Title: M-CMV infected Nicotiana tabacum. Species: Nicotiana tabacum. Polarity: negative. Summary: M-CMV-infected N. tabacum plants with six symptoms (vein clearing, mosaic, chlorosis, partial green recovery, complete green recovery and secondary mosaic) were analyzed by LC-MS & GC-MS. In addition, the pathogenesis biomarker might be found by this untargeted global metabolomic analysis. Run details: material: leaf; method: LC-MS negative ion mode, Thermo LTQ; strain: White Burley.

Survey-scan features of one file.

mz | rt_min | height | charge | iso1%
754.4 | 4.53 | 6.1e2 | - | -
263.2 | 4.54 | 4.2e3 | - | -
309.2 | 4.54 | 3.3e3 | - | -
307.2 | 4.54 | 2.6e3 | 1 | 33
264.4 | 4.54 | 1.4e3 | - | -
403.1 | 4.54 | 6.8e2 | - | -
393.1 | 4.54 | 6.6e2 | - | -
458.4 | 4.54 | 6.2e2 | - | -
332.3 | 4.54 | 5.9e2 | - | -
771.4 | 4.55 | 2.4e3 | 1 | 56
665.4 | 4.55 | 2.2e3 | - | -
277.2 | 4.55 | 1.2e3 | - | -
968.5 | 4.55 | 6.6e2 | 1 | 95
325.3 | 4.56 | 4.1e3 | 1 | 32
323.3 | 4.56 | 1.4e3 | - | -
568.7 | 4.56 | 1.2e3 | 1 | 43
479.1 | 4.56 | 6.9e2 | - | -
523.2 | 4.56 | 2.9e3 | 1 | 39
433.1 | 4.56 | 1.7e3 | 1 | 26
96.4 | 4.56 | 1.4e3 | - | -
525.0 | 4.56 | 1.2e3 | - | -
252.5 | 4.56 | 6.1e2 | - | -
577.3 | 4.57 | 2.8e3 | 1 | 48
715.1 | 4.57 | 2.2e3 | - | -
447.2 | 4.57 | 1.6e3 | 1 | 30
545.3 | 4.57 | 1.0e3 | - | -
700.3 | 4.57 | 5.9e2 | - | -
807.9 | 4.58 | 1.8e3 | - | -
559.4 | 4.58 | 1.6e3 | - | -
965.3 | 4.58 | 1.2e3 | 1 | 86
453.0 | 4.58 | 8.8e2 | - | -
742.5 | 4.58 | 8.3e2 | - | -
385.1 | 4.58 | 6.1e2 | - | -
777.4 | 4.59 | 1.1e3 | - | -
451.2 | 4.59 | 7.1e2 | - | -
619.6 | 4.59 | 6.6e2 | - | -
787.4 | 4.59 | 6.2e2 | - | -
676.5 | 4.59 | 6.2e2 | - | -
307.3 | 4.60 | 2.2e3 | - | -
356.9 | 4.60 | 1.1e3 | - | -
598.5 | 4.60 | 9.5e2 | 1 | 57
381.1 | 4.60 | 6.3e2 | - | -
628.7 | 4.60 | 6.1e2 | - | -
228.3 | 4.61 | 1.0e3 | - | -
525.4 | 4.61 | 9.1e2 | - | -
140.1 | 4.61 | 6.5e2 | - | -
459.2 | 4.61 | 5.9e2 | - | -
582.5 | 4.61 | 1.7e3 | - | -
539.5 | 4.61 | 1.3e3 | 1 | 41
721.0 | 4.61 | 8.5e2 | - | -
569.3 | 4.61 | 7.3e2 | - | -
657.4 | 4.61 | 6.5e2 | - | -
583.1 | 4.62 | 5.6e3 | 1 | 32
691.3 | 4.62 | 3.0e3 | 1 | 46
690.5 | 4.62 | 1.8e3 | - | -
580.3 | 4.62 | 1.1e3 | - | -
634.8 | 4.62 | 8.9e2 | - | -
555.3 | 4.62 | 8.3e2 | - | -
604.9 | 4.62 | 7.1e2 | - | -
726.3 | 4.62 | 6.2e2 | - | -
312.4 | 4.62 | 5.9e2 | - | -
601.4 | 4.63 | 8.5e2 | 1 | 53
456.3 | 4.63 | 6.0e2 | - | -
776.4 | 4.63 | 5.9e2 | - | -
642.4 | 4.64 | 3.1e3 | 1 | 62
289.1 | 4.64 | 2.2e3 | - | -
724.3 | 4.64 | 2.2e3 | - | -
689.1 | 4.64 | 1.9e3 | - | -
644.5 | 4.64 | 1.8e3 | - | -
355.2 | 4.64 | 1.3e3 | - | -
754.3 | 4.64 | 7.3e2 | 1 | 74
625.2 | 4.64 | 7.0e2 | - | -
895.6 | 4.64 | 6.9e2 | - | -
697.1 | 4.64 | 6.6e2 | - | -
146.0 | 4.65 | 3.6e3 | - | -
718.5 | 4.65 | 1.5e3 | 1 | 50
96.1 | 4.65 | 1.1e3 | - | -
370.7 | 4.65 | 9.7e2 | - | -
489.3 | 4.65 | 9.2e2 | - | -
247.1 | 4.65 | 8.9e2 | - | -
339.2 | 4.65 | 8.5e2 | - | -
712.6 | 4.65 | 8.2e2 | - | -
743.3 | 4.65 | 6.5e2 | - | -
323.3 | 4.66 | 2.2e3 | - | -
384.6 | 4.66 | 7.6e2 | - | -
498.8 | 4.66 | 7.4e2 | - | -
490.4 | 4.66 | 7.0e2 | - | -
314.7 | 4.66 | 6.6e2 | - | -
174.2 | 4.66 | 3.0e3 | - | -
704.7 | 4.66 | 1.2e3 | - | -
817.4 | 4.66 | 1.0e3 | - | -
546.4 | 4.66 | 1.0e3 | - | -
913.5 | 4.66 | 7.5e2 | - | -
537.2 | 4.66 | 6.7e2 | - | -
689.3 | 4.67 | 2.7e3 | - | -
747.4 | 4.67 | 2.6e3 | 1 | 61
756.5 | 4.67 | 1.2e3 | - | -
369.2 | 4.67 | 1.1e3 | - | -
635.3 | 4.67 | 8.1e2 | - | -
176.3 | 4.67 | 7.3e2 | - | -
272.5 | 4.67 | 6.4e2 | - | -
840.5 | 4.67 | 6.2e2 | 1 | 55
699.2 | 4.68 | 3.4e3 | - | -
555.4 | 4.68 | 3.1e3 | - | -
563.4 | 4.68 | 1.4e3 | 1 | 46
367.3 | 4.68 | 1.4e3 | - | -
357.2 | 4.68 | 1.4e3 | - | -
627.3 | 4.68 | 8.1e2 | - | -
240.2 | 4.68 | 6.3e2 | - | -
573.3 | 4.68 | 6.2e2 | - | -
217.1 | 4.69 | 8.4e2 | - | -
372.6 | 4.69 | 8.4e2 | - | -
684.5 | 4.69 | 7.3e2 | - | -
811.5 | 4.69 | 6.2e2 | - | -
278.4 | 4.69 | 6.1e2 | - | -
703.5 | 4.69 | 6.1e2 | - | -
701.3 | 4.69 | 6.0e2 | - | -
833.3 | 4.70 | 3.8e3 | 1 | 47
808.1 | 4.70 | 3.2e3 | - | -
209.2 | 4.70 | 2.1e3 | - | -
673.3 | 4.70 | 1.6e3 | - | -
779.2 | 4.70 | 1.5e3 | 1 | 41
855.5 | 4.70 | 8.1e2 | - | -
658.5 | 4.70 | 7.2e2 | - | -
522.6 | 4.70 | 7.1e2 | - | -
509.4 | 4.70 | 6.8e2 | - | -
453.4 | 4.70 | 1.5e3 | - | -
830.5 | 4.70 | 7.2e2 | - | -
595.5 | 4.70 | 6.0e2 | - | -
818.8 | 4.70 | 6.0e2 | - | -
459.2 | 4.71 | 1.8e3 | 1 | 36
160.3 | 4.71 | 1.7e3 | - | -
683.4 | 4.71 | 1.3e3 | - | -
686.8 | 4.71 | 1.2e3 | - | -
565.4 | 4.71 | 1.1e3 | - | -
321.3 | 4.71 | 1.0e3 | 1 | 34
375.2 | 4.71 | 9.6e2 | - | -
548.5 | 4.71 | 8.3e2 | - | -
669.4 | 4.71 | 7.2e2 | - | -
440.5 | 4.71 | 6.5e2 | - | -
208.1 | 4.71 | 6.4e2 | - | -
729.5 | 4.71 | 6.1e2 | - | -
599.5 | 4.72 | 1.7e3 | 1 | 33
806.1 | 4.72 | 1.2e3 | - | -
687.4 | 4.72 | 1.1e3 | - | -
807.3 | 4.72 | 1.0e3 | - | -
500.6 | 4.72 | 8.3e2 | - | -
842.3 | 4.72 | 7.9e2 | - | -
742.4 | 4.72 | 7.5e2 | - | -
333.3 | 4.73 | 5.1e3 | 1 | 26
671.4 | 4.73 | 2.2e3 | - | -
629.3 | 4.73 | 1.9e3 | - | -
805.6 | 4.73 | 1.6e3 | - | -
738.3 | 4.73 | 1.3e3 | - | -
273.0 | 4.73 | 9.4e2 | - | -
476.4 | 4.73 | 7.9e2 | - | -
652.4 | 4.73 | 7.0e2 | - | -
524.5 | 4.73 | 6.4e2 | - | -
845.4 | 4.73 | 6.1e2 | - | -
341.3 | 4.74 | 1.8e3 | - | -
831.5 | 4.74 | 1.4e3 | 1 | 55
581.4 | 4.74 | 6.3e2 | - | -
100.1 | 4.75 | 2.4e3 | - | -
270.3 | 4.75 | 1.7e3 | - | -
116.1 | 4.75 | 1.4e3 | - | -
392.4 | 4.75 | 6.9e2 | - | -
634.4 | 4.75 | 6.7e2 | - | -
785.4 | 4.75 | 6.2e2 | - | -
473.1 | 4.75 | 1.6e3 | - | -
609.3 | 4.75 | 1.4e3 | 1 | 42
395.2 | 4.75 | 1.3e3 | - | -
602.8 | 4.75 | 1.1e3 | 1 | 31
356.2 | 4.75 | 9.2e2 | - | -
479.2 | 4.75 | 8.6e2 | - | -
712.5 | 4.75 | 7.8e2 | - | -
896.2 | 4.75 | 7.2e2 | - | -
391.0 | 4.75 | 6.8e2 | - | -
661.6 | 4.75 | 6.7e2 | - | -
746.5 | 4.75 | 6.6e2 | - | -
368.5 | 4.75 | 6.0e2 | - | -
305.1 | 4.76 | 5.2e3 | - | -
900.5 | 4.76 | 8.1e2 | - | -
627.1 | 4.76 | 6.5e2 | - | -
591.2 | 4.76 | 6.4e2 | - | -
326.6 | 4.77 | 1.3e3 | - | -
737.3 | 4.77 | 1.2e3 | - | -
499.3 | 4.77 | 1.1e3 | 1 | 42
86.2 | 4.77 | 9.3e2 | - | -
697.3 | 4.77 | 8.3e2 | - | -
403.1 | 4.77 | 7.1e2 | - | -
843.6 | 4.77 | 6.4e2 | - | -
327.3 | 4.78 | 4.0e3 | - | -
705.1 | 4.78 | 7.6e2 | - | -
433.3 | 4.78 | 5.9e2 | - | -
289.2 | 4.79 | 1.3e3 | - | -
96.2 | 4.79 | 1.0e3 | - | -
389.1 | 4.79 | 7.1e2 | - | -
316.2 | 4.79 | 7.0e2 | - | -
342.4 | 4.79 | 6.2e2 | - | -
370.7 | 4.79 | 8.5e2 | - | -
